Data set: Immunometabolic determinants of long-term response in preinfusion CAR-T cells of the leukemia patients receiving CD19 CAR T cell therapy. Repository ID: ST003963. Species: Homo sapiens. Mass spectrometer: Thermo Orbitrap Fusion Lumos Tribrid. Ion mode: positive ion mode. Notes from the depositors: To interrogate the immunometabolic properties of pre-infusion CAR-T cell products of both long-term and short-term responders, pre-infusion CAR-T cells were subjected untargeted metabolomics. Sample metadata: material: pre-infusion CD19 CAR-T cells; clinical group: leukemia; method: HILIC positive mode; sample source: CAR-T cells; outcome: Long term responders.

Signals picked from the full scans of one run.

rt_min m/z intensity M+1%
4.26 202.227 1.1e5 -
4.27 113.107 6.8e5 -
4.27 774.600 4.6e5 -
4.27 208.991 1.6e5 -
4.28 746.606 5.7e5 53
4.28 772.584 5.4e5 54
4.28 178.283 4.8e5 -
4.28 755.541 1.3e5 -
4.29 229.020 1.2e5 -
4.29 684.203 1.2e5 -
4.29 169.097 1.1e5 -
4.30 756.553 8.3e5 49
4.30 752.557 3.0e5 -
4.30 84.511 2.3e5 -
4.30 775.603 1.9e5 -
4.30 84.285 1.4e5 -
4.30 178.287 3.0e5 -
4.30 719.578 2.2e5 -
4.31 100.076 7.2e5 -
4.31 763.594 4.4e5 -
4.31 184.073 3.9e5 -
4.31 414.990 1.1e5 -
4.31 308.186 9.5e4 -
4.33 84.509 4.0e5 -
4.33 84.620 1.6e5 -
4.34 748.527 4.0e5 50
4.34 202.000 1.4e5 -
4.34 753.562 1.3e5 -
4.34 385.347 9.9e4 -
4.34 197.001 9.6e4 -
4.35 746.569 1.0e6 45
4.35 724.528 1.0e6 46
4.35 730.538 7.5e5 56
4.35 750.543 6.0e5 49
4.35 718.575 4.6e5 -
4.35 790.614 2.4e5 33
4.35 154.977 1.9e5 -
4.35 81.394 1.5e5 -
4.35 690.543 1.2e5 -
4.35 202.205 1.1e5 -
4.35 81.396 9.7e4 -
4.35 300.202 9.4e4 -
4.36 228.020 1.1e6 -
4.37 139.988 7.4e5 -
4.37 178.283 3.4e5 -
4.37 722.511 1.4e5 -
4.38 208.021 1.1e5 -
4.41 790.537 2.6e5 48
4.42 113.107 6.5e5 -
4.42 118.086 5.2e5 -
4.42 704.522 5.0e5 52
4.42 141.983 2.9e5 -
4.42 87.044 1.9e5 -
4.42 692.558 1.9e5 37
4.42 736.575 9.5e4 -
4.43 178.285 4.8e5 -
4.43 792.553 3.2e5 51
4.43 98.071 3.0e5 -
4.43 167.964 2.3e5 -
4.43 720.553 1.9e5 47
4.43 794.567 1.9e5 44
4.43 83.060 7.3e5 -
4.43 201.976 2.1e5 -
4.43 202.994 1.4e5 -
4.44 766.537 6.1e5 46
4.45 768.552 7.3e5 43
4.45 131.162 4.8e5 -
4.45 764.522 2.3e5 65
4.45 158.972 1.7e5 -
4.45 257.303 9.7e4 -
4.47 664.528 1.6e5 -
4.48 124.087 1.1e6 -
4.48 256.300 5.1e5 -
4.48 678.506 3.5e5 40
4.48 770.565 1.7e5 -
4.48 253.144 1.4e5 -
4.48 153.139 9.4e4 -
4.49 740.522 3.4e5 43
4.50 139.988 8.1e5 -
4.51 146.118 1.1e6 -
4.51 142.159 5.5e5 9
4.51 214.253 5.5e5 -
4.51 194.997 5.2e5 -
4.51 744.553 4.9e5 46
4.51 114.066 4.4e5 -
4.51 200.201 3.0e5 -
4.51 611.185 1.8e5 -
4.51 169.002 1.5e5 -
4.51 151.975 1.4e5 -
4.51 157.133 1.4e5 -
4.51 156.991 1.1e5 -
4.51 603.535 1.0e5 -
4.52 742.537 3.0e5 47
4.52 274.274 1.6e5 -
4.52 184.206 1.5e5 -
4.52 388.254 1.1e5 -
4.53 118.086 6.3e5 -
4.53 622.480 1.7e5 -
4.53 180.982 1.4e5 -
4.53 178.986 3.3e5 -
4.54 716.522 2.0e5 -
4.54 202.205 1.9e5 -
4.55 139.988 7.5e5 6
4.55 403.426 3.9e5 25
4.55 718.537 2.5e5 -
4.55 224.176 1.7e5 -
4.56 200.237 3.6e5 -
4.56 776.579 1.4e5 63
4.56 230.248 1.3e5 -
4.56 118.123 1.0e5 -
4.56 432.280 9.5e4 -
4.57 83.060 7.0e5 -
4.57 130.161 1.1e5 -
4.58 268.104 8.4e5 12
4.59 690.470 1.3e5 47
4.60 139.123 5.3e5 -
4.60 678.470 3.1e5 35
4.60 178.284 2.8e5 -
4.61 676.454 2.0e5 39
4.61 664.455 1.6e5 35
4.61 423.271 9.8e4 -
4.62 239.129 9.5e4 -
4.63 83.060 6.6e5 -
4.63 139.988 5.8e5 -
4.63 157.170 1.5e5 -
4.63 156.149 1.3e5 -
4.64 131.162 8.7e5 -
4.64 138.049 4.9e5 -
4.65 636.423 3.9e5 42
4.65 277.191 2.9e5 -
4.66 115.086 4.2e5 -
4.68 147.113 4.5e5 -
4.69 306.005 2.0e5 -
4.69 622.407 1.8e5 32
4.69 138.043 1.8e5 -
4.70 195.099 3.2e5 -
4.70 189.123 1.5e5 -
4.70 159.028 3.5e5 -
4.70 428.374 1.4e5 -
4.71 426.358 4.4e5 26
4.71 706.590 3.4e5 23
4.71 608.391 1.0e5 44
4.72 218.211 4.5e5 -
4.73 594.377 4.0e5 29
4.74 400.342 8.0e5 31
4.74 729.590 2.4e5 44
4.74 731.605 1.5e5 49
4.74 98.984 9.6e4 -
4.75 115.123 2.9e5 -
4.75 725.556 2.8e5 45
4.75 398.326 1.3e5 -
4.75 717.590 1.1e5 -
4.75 78.286 1.1e5 -
4.76 115.087 5.2e5 -
4.76 580.361 3.3e5 37
4.76 78.175 3.2e5 -
4.76 78.176 1.7e5 -
4.76 761.628 1.2e5 58
4.76 638.439 1.1e5 -
4.76 371.265 9.9e4 61
4.77 184.073 5.7e5 -
4.77 689.559 4.6e5 39
4.77 530.288 1.0e5 -
4.78 178.286 2.6e5 -
4.78 434.339 1.2e5 -
4.79 508.376 1.3e5 -
4.82 115.123 3.0e5 -
4.82 179.035 1.5e5 -
4.83 83.060 6.1e5 -
4.83 142.134 5.7e5 10
4.83 438.298 2.8e5 31
4.84 75.100 4.7e5 -
4.84 502.293 1.8e5 32
4.84 544.340 1.7e5 26
4.84 196.181 1.7e5 -
4.84 480.345 1.6e5 -
4.84 494.361 1.3e5 -
4.85 480.308 1.2e5 -
4.85 162.009 9.5e4 -
4.86 88.112 1.6e5 -
4.87 111.092 4.9e5 -
4.88 115.123 3.7e5 -
4.88 178.285 2.2e5 -
4.89 87.092 4.0e5 -
4.89 546.354 1.4e5 -
4.90 522.355 8.5e5 27
4.90 302.175 9.3e4 -
4.91 466.329 3.4e5 27
4.91 178.123 1.7e5 -
4.91 510.355 1.3e5 -
4.92 146.154 3.4e5 -
4.92 115.123 3.3e5 -
4.92 152.047 2.1e5 -
4.92 520.339 1.9e5 47
4.92 367.094 1.5e5 -
4.92 464.313 1.0e5 -
4.92 528.308 1.0e5 -
4.92 210.100 9.7e4 -
4.93 518.322 1.1e5 -
4.94 131.118 6.3e5 -
